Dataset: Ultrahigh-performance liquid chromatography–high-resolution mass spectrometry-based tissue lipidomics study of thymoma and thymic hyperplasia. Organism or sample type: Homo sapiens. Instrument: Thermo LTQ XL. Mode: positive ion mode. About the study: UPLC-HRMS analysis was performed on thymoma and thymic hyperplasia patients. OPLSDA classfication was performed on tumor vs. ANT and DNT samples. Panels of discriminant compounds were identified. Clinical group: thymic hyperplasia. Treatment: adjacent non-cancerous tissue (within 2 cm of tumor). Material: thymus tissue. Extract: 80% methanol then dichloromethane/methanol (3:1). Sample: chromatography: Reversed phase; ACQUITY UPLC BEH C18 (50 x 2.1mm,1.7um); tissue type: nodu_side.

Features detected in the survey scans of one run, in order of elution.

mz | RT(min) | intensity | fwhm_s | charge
732.612 | 13.33 | 7.9e3 | 13 | 1
758.304 | 13.33 | 5.0e3 | 9 | -
198.738 | 13.33 | 4.1e3 | 14 | -
760.132 | 13.33 | 3.0e3 | 21 | -
132.101 | 13.35 | 6.5e4 | 20 | -
758.192 | 13.35 | 1.5e4 | 15 | 1
758.312 | 13.35 | 4.8e3 | 20 | 1
759.283 | 13.35 | 4.8e3 | 20 | -
758.120 | 13.35 | 3.6e3 | 23 | -
765.209 | 13.35 | 3.5e3 | 18 | -
794.941 | 13.35 | 3.0e3 | 8 | -
759.134 | 13.35 | 3.0e3 | 15 | -
758.256 | 13.37 | 1.7e4 | 20 | 1
758.184 | 13.37 | 1.4e4 | 15 | 1
759.297 | 13.37 | 4.3e3 | 13 | -
760.291 | 13.37 | 3.9e3 | 8 | -
759.146 | 13.37 | 3.8e3 | 10 | -
759.201 | 13.38 | 1.8e4 | 19 | -
815.282 | 13.38 | 1.3e4 | 18 | 1
761.246 | 13.38 | 4.9e3 | 15 | 1
189.558 | 13.38 | 4.5e3 | 21 | -
273.493 | 13.38 | 4.2e3 | 11 | -
762.243 | 13.38 | 3.5e3 | 13 | -
198.733 | 13.38 | 3.2e3 | 13 | -
831.691 | 13.40 | 6.6e3 | 31 | -
809.228 | 13.40 | 6.3e3 | 16 | 1
189.808 | 13.40 | 3.7e3 | 21 | -
759.308 | 13.40 | 3.6e3 | 13 | -
760.144 | 13.40 | 3.3e3 | 10 | -
759.170 | 13.42 | 6.5e3 | 14 | 1
760.165 | 13.42 | 4.8e3 | 20 | 1
198.743 | 13.42 | 3.4e3 | 9 | -
174.127 | 13.42 | 2.9e3 | 26 | -
758.245 | 13.44 | 2.7e4 | 8 | -
814.280 | 13.44 | 1.8e4 | 20 | -
760.197 | 13.44 | 9.3e3 | 12 | -
198.741 | 13.44 | 4.7e3 | 13 | -
159.149 | 13.44 | 3.3e3 | 16 | -
773.662 | 13.44 | 3.2e3 | 12 | -
764.212 | 13.46 | 1.2e4 | 18 | -
